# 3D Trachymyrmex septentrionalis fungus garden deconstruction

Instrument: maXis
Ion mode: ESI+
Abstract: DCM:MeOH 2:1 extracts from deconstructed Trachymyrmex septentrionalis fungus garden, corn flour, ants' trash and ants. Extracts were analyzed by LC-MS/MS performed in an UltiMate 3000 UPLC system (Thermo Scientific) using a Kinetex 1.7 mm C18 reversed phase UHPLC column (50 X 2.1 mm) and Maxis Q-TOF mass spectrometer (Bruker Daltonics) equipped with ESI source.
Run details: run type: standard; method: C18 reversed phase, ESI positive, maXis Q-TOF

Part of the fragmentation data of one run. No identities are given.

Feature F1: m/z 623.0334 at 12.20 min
productMz = [540.0061,623.0315,477.9945,475.9958,558.0155,455.9839,393.9690,620.7054,541.0104,415.9770,413.9841,331.9540,351.9595,289.9431,125.9944,216.9194,457.9879,226.9517]
height = [1000,885,425,283,239,231,222,191,176,173,155,151,133,126,110,98,90,89]

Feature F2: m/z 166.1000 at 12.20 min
productMz = [124.0874,148.0901,125.0916,107.0632,164.1226,109.0781,121.0436,147.0789,108.0721,110.0983,122.0986,149.0487,123.0871,125.0669,146.0862,95.0586,129.0617,138.1024]
height = [1000,215,160,141,137,85,56,53,46,44,44,43,43,43,41,38,36,36]

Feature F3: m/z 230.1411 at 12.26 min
productMz = [230.1425,148.0881,124.0905,189.1142,149.0836,107.0635,172.0846,173.0869,125.0854,108.0565,131.0620,190.0932,150.0785,171.0871,213.1139,203.0668,121.0779,190.1198]
height = [1000,445,307,287,236,217,102,88,74,55,39,38,34,31,29,28,25,24]

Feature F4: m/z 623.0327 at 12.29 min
productMz = [623.0326,540.0065,477.9903,558.0177,393.9698,455.9860,475.9938,413.9768,415.9718,541.0133,331.9546,373.9662,351.9612,226.9545,620.7109,559.0165,269.9391,478.9901]
height = [1000,911,415,310,278,211,204,136,134,122,119,69,68,56,55,53,52,50]

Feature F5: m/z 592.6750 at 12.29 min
productMz = [592.6721,226.9497,216.9226,320.8600,590.6577,158.9634,284.3192,340.3890,285.3383,184.0802,389.0413,184.8850,200.9592,135.0067,274.9551,259.9129,219.0838,346.7811]
height = [1000,33,31,29,29,28,25,24,16,15,13,13,12,11,11,10,10,10]

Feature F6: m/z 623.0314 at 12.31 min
productMz = [623.0309,540.0029,477.9852,558.0136,393.9697,475.9908,455.9873,541.0081,415.9671,413.9748,331.9488,351.9591,289.9447,290.9253,269.9370,395.9642,333.9485,478.9880]
height = [1000,903,364,331,287,243,213,144,131,118,116,96,70,53,53,48,44,44]

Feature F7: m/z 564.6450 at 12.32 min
productMz = [158.9681,226.9612,184.8802,292.9129,223.9087,351.1204,283.2672,218.8830,233.0643,432.7057,298.0902,195.1146,279.0309,289.8923,193.1269,478.7815,316.8318,349.1988]
height = [1000,522,309,262,221,195,177,169,169,169,164,158,156,156,148,140,138,138]

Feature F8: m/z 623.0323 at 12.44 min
productMz = [540.0063,623.0320,477.9900,558.0164,475.9927,393.9708,455.9868,413.9757,541.0104,331.9530,415.9719,351.9594,457.9844,289.9430,395.9661,287.9472,353.9554,478.9862]
height = [1000,970,388,340,227,226,182,139,124,120,113,69,65,59,54,45,45,41]

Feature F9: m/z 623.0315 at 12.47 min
productMz = [623.0309,540.0052,477.9891,558.0157,475.9933,393.9709,455.9868,413.9751,415.9715,541.0070,331.9555,351.9600,289.9444,457.9832,478.9872,353.9546,329.9573,287.9493]
height = [1000,935,361,319,212,202,176,120,119,116,95,65,61,58,48,45,37,37]

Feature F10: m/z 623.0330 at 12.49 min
productMz = [540.0043,623.0298,477.9878,558.0159,475.9920,393.9699,455.9870,413.9770,415.9719,541.0078,331.9530,351.9588,457.9793,289.9437,333.9468,353.9538,290.9271,287.9485]
height = [1000,950,385,296,221,214,191,148,134,121,99,82,66,62,49,48,48,44]

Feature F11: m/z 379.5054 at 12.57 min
productMz = [133.9709,151.9784,115.9630,247.9299,313.9435,375.9543,311.9472,210.9154,373.9765,271.9323,131.9784,243.9423,267.9422,149.9884,353.9655,331.9516,153.9893,250.9754]
height = [1000,426,308,275,185,161,151,149,149,146,140,136,135,131,116,113,112,109]

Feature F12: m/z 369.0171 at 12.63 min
productMz = [124.0872,250.9397,206.9770,270.9753,156.9987,266.9130,296.7784,313.9341,355.9536,282.9467,305.3595,249.9671,254.9355,131.0847,293.0819,206.0424]
height = [1000,697,601,466,420,382,378,361,357,353,353,349,332,315,307,298]

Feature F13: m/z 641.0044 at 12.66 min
productMz = [602.0187,641.0003,622.0196,637.9705,603.0342,539.9984,504.6901,500.7529,547.7342,581.9785,512.5067,443.7791,516.7325,520.0267,494.1664,611.3230,266.9184,636.6188]
height = [1000,527,183,165,150,111,93,90,90,88,86,84,81,80,77,75,70,69]

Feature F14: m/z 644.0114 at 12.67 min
productMz = [644.0107,602.0253,582.0037,393.9597,637.9816,582.0345,622.0282,435.9894,562.0115,288.9546,387.8570,540.0118,498.7550,454.0057,457.1516,322.9410,603.0590,583.0653]
height = [1000,563,89,88,87,83,76,67,66,53,53,53,51,49,49,48,47,46]

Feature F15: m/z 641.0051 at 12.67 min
productMz = [602.0258,603.0281,641.0082,637.9766,622.0317,623.0300,502.3173,562.5383,250.9446,582.0192,455.9829,463.9871,298.9013,375.8473,248.9884,450.9513,420.7151,500.7712]
height = [1000,230,192,100,83,79,64,60,58,58,57,54,51,51,50,50,49,48]

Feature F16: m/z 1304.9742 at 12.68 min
productMz = [701.9571,703.9542,622.0322,1304.9723,702.9609,683.9537,711.9447,704.9603,712.9513,705.9699,685.9392,724.9703,623.0152,684.9713,623.0505,1301.7177,713.9540,1208.1354]
height = [1000,641,216,170,127,109,76,56,55,53,52,52,46,41,39,35,35,34]

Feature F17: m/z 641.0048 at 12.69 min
productMz = [602.0219,603.0255,622.0303,582.0168,539.9970,537.6143,161.0568,455.9987,641.0089,250.9450,582.8696,155.9785,538.0214,466.8687,260.9251,405.8302,225.9910,317.0070]
height = [1000,214,115,115,91,90,90,81,79,69,69,69,68,60,55,54,53,51]

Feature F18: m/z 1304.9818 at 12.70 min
productMz = [701.9611,703.9640,622.0280,1304.9821,702.9817,683.9521,685.9512,711.9645,713.9537,1005.5453,704.9492,705.9991,724.9751,698.0242,741.2560,1170.4901,822.6873,811.0284]
height = [1000,462,226,208,142,135,121,85,56,54,50,49,42,35,34,34,34,33]

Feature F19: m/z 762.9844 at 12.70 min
productMz = [695.9730,677.9595,739.9672,602.0190,721.9651,540.0120,622.0258,705.9854,696.9982,564.0162,676.9532,693.9691,477.9889,678.9579,740.9799,675.9845,603.0209,694.9682]
height = [1000,883,774,694,523,242,202,192,165,159,146,141,138,120,114,111,110,100]

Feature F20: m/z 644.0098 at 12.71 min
productMz = [644.0088,602.0247,582.0178,603.0236,622.0366,517.9992,393.9749,562.0176,248.9767,431.8188,601.9417,414.9550,226.8905,547.8191,522.5081,637.9836,206.9403,458.3224]
height = [1000,767,137,130,130,124,106,105,81,76,76,69,68,66,66,65,62,61]

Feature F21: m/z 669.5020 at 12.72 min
productMz = [622.0319,602.0266,623.0326,540.0039,621.9606,638.9804,624.0255,603.0155,519.9993]
height = [1000,210,167,122,55,43,38,33,32]

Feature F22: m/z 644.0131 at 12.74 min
productMz = [602.0247,644.0073,603.0152,582.0220,518.0081,622.0327,540.0023,602.0831,538.0083,311.9415,527.1823,269.9389,440.9849,639.9816,332.9485,212.9938,416.0427,455.8965]
height = [1000,967,137,127,122,116,97,94,90,69,68,59,57,55,52,51,50,50]

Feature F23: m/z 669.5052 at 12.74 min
productMz = [622.0335,602.0281,623.0317,540.0128,603.0261,638.9800,477.9783,457.9807,648.9912,518.0056]
height = [1000,207,111,60,57,46,44,42,41,37]

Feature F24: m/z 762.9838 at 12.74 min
productMz = [677.9697,695.9807,739.9507,602.0228,721.9495,622.0258,705.9834,540.0095,696.9905,675.9507,740.9830,603.0410,696.9615,693.9635,711.9739,740.9460,622.9945,678.9577]
height = [1000,685,625,606,438,232,218,209,203,195,171,147,133,122,119,112,111,108]

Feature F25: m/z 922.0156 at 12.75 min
productMz = [922.0068,301.1373,622.0389,602.0137,670.8304,280.8904,757.0128,188.9997,800.3527,420.6642,378.8623,412.7320,224.9194,318.1927,565.8469,585.3855,374.8078,705.9992]
height = [1000,203,200,112,87,67,61,57,54,51,50,49,49,49,48,48,45,45]

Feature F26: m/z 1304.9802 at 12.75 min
productMz = [701.9656,703.9545,622.0189,1304.9667,702.9595,683.9484,711.9521,704.9523,705.9854,955.3331,685.9633,623.0330,713.9638,1035.0535,701.8841,827.4179,847.1381,318.8708]
height = [1000,482,308,238,208,207,134,107,77,62,62,61,60,58,49,49,49,48]

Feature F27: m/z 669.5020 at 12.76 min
productMz = [622.0304,602.0220,540.0134,623.0295,603.0201,478.0026,582.0081,641.0129,541.0236,648.9922,619.6307]
height = [1000,315,130,118,81,71,65,65,49,48,35]

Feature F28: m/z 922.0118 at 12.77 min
productMz = [922.0157,301.1395,622.0181,266.9094,705.9779,623.0364,621.9488,228.0417,863.4797,274.9019,460.8076,574.3519,282.8863,389.9662,299.1675,368.8281,730.9518,258.8805]
height = [1000,333,208,118,86,82,66,63,57,53,50,49,47,47,47,47,46,45]

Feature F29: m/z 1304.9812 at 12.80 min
productMz = [701.9658,703.9661,702.9608,622.0330,685.9326,684.9530,704.9751,705.9662,711.9651,683.8930,644.3885,1020.5203,683.9346,708.0071,683.9990,623.0118,725.0341,685.8790]
height = [1000,540,269,229,144,117,113,110,98,94,92,86,84,83,81,77,74,69]

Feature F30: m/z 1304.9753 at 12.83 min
productMz = [701.9638,703.9559,622.0303,1304.9912,683.9562,704.9919,702.9545,705.9841,711.9576,956.6221,976.9508,685.9432,860.0141,703.0325,335.1610,713.9214,677.7773,686.2281]
height = [1000,616,533,298,219,188,157,112,100,94,83,75,74,68,67,67,66,64]

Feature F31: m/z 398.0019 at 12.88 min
productMz = [133.9707,151.9802,115.9653,131.9670,131.9884,373.9676,305.9827,395.9627,371.9597,285.9602,316.9508,375.9742,113.9617,277.9574,256.9283,149.9738,177.9695,326.0056]
height = [1000,771,383,255,242,172,149,141,139,136,136,128,125,121,120,119,117,116]

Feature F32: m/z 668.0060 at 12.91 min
productMz = [622.0283,602.0270,623.0311,540.0061,455.9789,518.0278,519.9929,641.0139,476.9994,582.0153,393.9676,573.0634,603.0204,648.9846,658.0089,500.9794]
height = [1000,225,194,165,58,53,52,43,40,37,36,32,32,32,32,31]

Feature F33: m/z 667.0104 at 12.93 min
productMz = [622.0298,602.0087,623.0248,540.0137,477.9925,638.9895]
height = [1000,151,129,76,46,42]

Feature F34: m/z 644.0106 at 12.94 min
productMz = [602.0208,644.0197,518.0016,582.0277,603.0224,637.9858,538.0187,622.0211,455.9889,631.0126,286.9433,540.0215,562.0092,496.3537,521.9873,617.9565,517.9556,639.9415]
height = [1000,757,201,151,113,112,91,91,80,79,77,75,73,72,70,69,64,64]

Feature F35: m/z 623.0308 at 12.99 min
productMz = [540.0054,623.0306,477.9891,558.0169,475.9936,393.9705,455.9869,413.9765,415.9723,541.0085,331.9527,351.9600,289.9440,457.9823,353.9554,290.9275,478.9873,559.0231]
height = [1000,990,391,344,240,232,208,163,156,127,107,87,75,70,45,44,43,42]

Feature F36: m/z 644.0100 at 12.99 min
productMz = [602.0240,644.0090,582.0090,603.0271,562.0176,455.9866,518.0065,542.0108,310.9976,519.9927,292.9252,617.9738,129.9890,540.0017,637.9468,233.0019,417.9619,573.7200]
height = [1000,618,238,172,135,126,105,86,76,75,63,60,60,57,57,56,56,55]

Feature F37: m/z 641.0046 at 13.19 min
productMz = [602.0231,603.0252,637.9627,641.0078,582.0132,455.9718,542.0099,518.0088,562.0102,503.0981]
height = [1000,128,96,89,80,63,55,50,41,34]

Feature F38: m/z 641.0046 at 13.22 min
productMz = [602.0172,603.0176,641.0091,562.0005,604.0264,583.0220,539.9949,637.9796,582.0041,188.1362,434.9619,435.8276,518.0023,601.7479,478.9821,310.9941,293.7669,333.9540]
height = [1000,289,154,78,75,69,66,62,62,59,51,51,51,50,48,47,45,45]

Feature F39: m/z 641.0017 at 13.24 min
productMz = [602.0203,640.9992,603.0100,518.0029,601.9391,539.9999,435.9930,542.0146,582.0202,637.9780,619.9518,477.9871,638.9553,455.9736,601.9004,562.0244,321.0020,563.0289]
height = [1000,120,102,87,75,51,50,50,50,46,45,43,43,42,42,41,40,39]

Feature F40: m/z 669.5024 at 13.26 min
productMz = [622.0381,623.0326,540.0123,602.0244,621.9650,478.0183,558.0076,603.0101,541.0105,229.9229,361.0183,393.9478,322.9668,311.9242,405.0376,539.9423,248.9171,373.9612]
height = [1000,254,155,138,92,71,70,69,59,44,44,42,39,38,38,37,36,36]

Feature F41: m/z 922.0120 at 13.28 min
productMz = [922.0138,301.1446,622.0358,644.0132,140.0713,201.1494,705.9985,893.5471,272.0428,565.9023,809.8502,545.9088,888.1568,246.0450,427.2843]
height = [1000,275,121,88,76,62,60,58,53,53,53,52,46,45,45]

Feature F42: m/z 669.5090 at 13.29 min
productMz = [622.0312,602.0303,539.9979,623.0464,477.9911,582.0149,624.0388,415.9714,520.0158,393.9606,455.9660,245.9560,557.9799,477.9394,420.9775,243.9339,562.0117,298.9746]
height = [1000,317,303,245,160,160,98,90,89,73,72,68,68,56,55,55,55,53]

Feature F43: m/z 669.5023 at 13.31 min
productMz = [622.0316,602.0181,623.0306,540.0016,621.9498,603.0240,413.9731,268.9923,477.9972,359.0621,558.0307,310.9978,541.0228,630.4759,629.0035,380.9882,331.9604,622.9684]
height = [1000,322,231,148,94,70,59,57,55,54,51,48,46,46,44,43,41,40]

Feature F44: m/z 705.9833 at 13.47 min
productMz = [644.0118,705.9752,602.0230,582.0112,622.0248,685.9674,455.9900,645.0079,227.9761,582.0685,646.0151,603.0049,619.9348,632.0240,703.9845,644.9689,440.8469,411.0247]
height = [1000,600,487,182,145,121,97,80,78,74,74,72,70,65,65,63,62,61]

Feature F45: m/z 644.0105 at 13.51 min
productMz = [602.0312,582.0152,518.0142,637.9713,541.0129,603.0119,288.9301,563.0172,603.0433,254.9284,163.0123,562.0152,604.0443,204.9798,212.9113,519.0056,540.0137,641.0496]
height = [1000,135,131,127,117,107,105,99,97,95,90,87,86,85,85,85,82,82]

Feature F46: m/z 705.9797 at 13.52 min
productMz = [644.0206,602.0230,705.9857,645.0044,622.0292,685.9667,643.9092,337.1838,665.9749,657.9622,677.9670,686.0164,582.0063,659.9579,376.9783,703.9620]
height = [1000,452,441,168,126,106,91,75,75,72,72,69,62,60,58,56]

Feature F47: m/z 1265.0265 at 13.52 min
productMz = [644.0117,645.0197,622.0340,645.0648,623.0309,871.2993,638.6074]
height = [1000,177,114,70,62,44,42]

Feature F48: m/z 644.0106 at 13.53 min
productMz = [644.0052,602.0153,582.0133,538.0061,518.0002,637.9671,188.0148,638.9658,455.9791,603.0010,395.9604,639.9949,269.9677,271.9666,539.9721,242.1615,617.9534,619.9735]
height = [1000,746,203,175,96,90,89,87,78,75,73,69,63,60,59,57,54,54]

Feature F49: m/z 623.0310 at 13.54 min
productMz = [623.0298,540.0029,477.9858,558.0133,475.9901,393.9678,455.9841,413.9736,415.9708,541.0078,331.9513,457.9824,289.9396,351.9579,478.9828,353.9549,395.9655,373.9623]
height = [1000,984,375,301,218,196,179,140,121,117,93,69,67,65,49,48,46,45]

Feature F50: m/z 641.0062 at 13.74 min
productMz = [602.0257,603.0269,641.0052,582.0016,540.0004,622.0409,300.9690,562.0109,538.0073,604.0372,518.9573,183.0227,638.9698,617.9586,375.1597,209.9642,331.2141,517.9937]
height = [1000,211,115,87,68,62,57,55,54,50,49,49,48,45,44,41,41,41]

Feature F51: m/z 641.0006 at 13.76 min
productMz = [602.0273,603.0458,582.0222,336.9649,540.0075,519.9889,601.9389,477.9847,517.9914,519.0109,404.0023,605.0131,537.9987,637.9971,542.0233,476.0427,619.9448]
height = [1000,112,107,44,40,39,39,36,36,34,33,33,33,32,31,31,30]

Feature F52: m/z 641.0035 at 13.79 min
productMz = [602.0228,603.0359,640.9982,518.0032,604.0144,637.9660,538.9879,540.0062,582.0182,622.0026,562.9875,291.1174,463.8717,482.1698,519.9976,541.0439,358.0192,541.9992]
height = [1000,138,111,73,55,50,40,40,40,39,39,38,37,36,36,35,34,34]

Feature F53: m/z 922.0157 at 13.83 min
productMz = [922.0106,622.0349,301.1389,301.1133,337.9960,306.9442,319.1097,764.4274,146.9886,602.0377,835.2484,283.0495,155.0034,203.0290,305.1443]
height = [1000,109,63,55,47,46,42,42,40,40,38,37,36,35,35]

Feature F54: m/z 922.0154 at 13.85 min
productMz = [922.0073,301.1442,789.9947,305.1787,623.0419,705.9550,274.9206,353.8954,421.9846,536.7986,607.8664]
height = [1000,164,79,77,62,48,42,40,39,37,37]

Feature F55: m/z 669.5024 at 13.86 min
productMz = [622.0279,602.0289,623.0415,539.9977,582.0184,471.1866,370.0085,648.9858,512.9574,517.9867,641.0163]
height = [1000,188,176,140,98,72,72,49,47,46,46]

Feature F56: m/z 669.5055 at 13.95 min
productMz = [622.0265,602.0206,540.0128,623.0417,624.0178,601.9555,558.0174,117.0011,519.9962,269.9731,660.0029,232.9931,529.2437,313.1807,499.9851,456.0029,385.2240]
height = [1000,197,182,138,86,81,74,69,67,65,57,57,57,55,52,51,48]

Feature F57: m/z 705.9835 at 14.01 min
productMz = [644.0125,602.0241,705.9803,645.0282,622.0317,603.0153,643.9278,582.0173,139.9892,601.9443,685.9987,583.0104,149.0075,338.9618,518.0136,169.0303,362.8846,535.9172]
height = [1000,592,557,228,156,141,134,99,93,83,66,65,64,60,59,58,56,56]
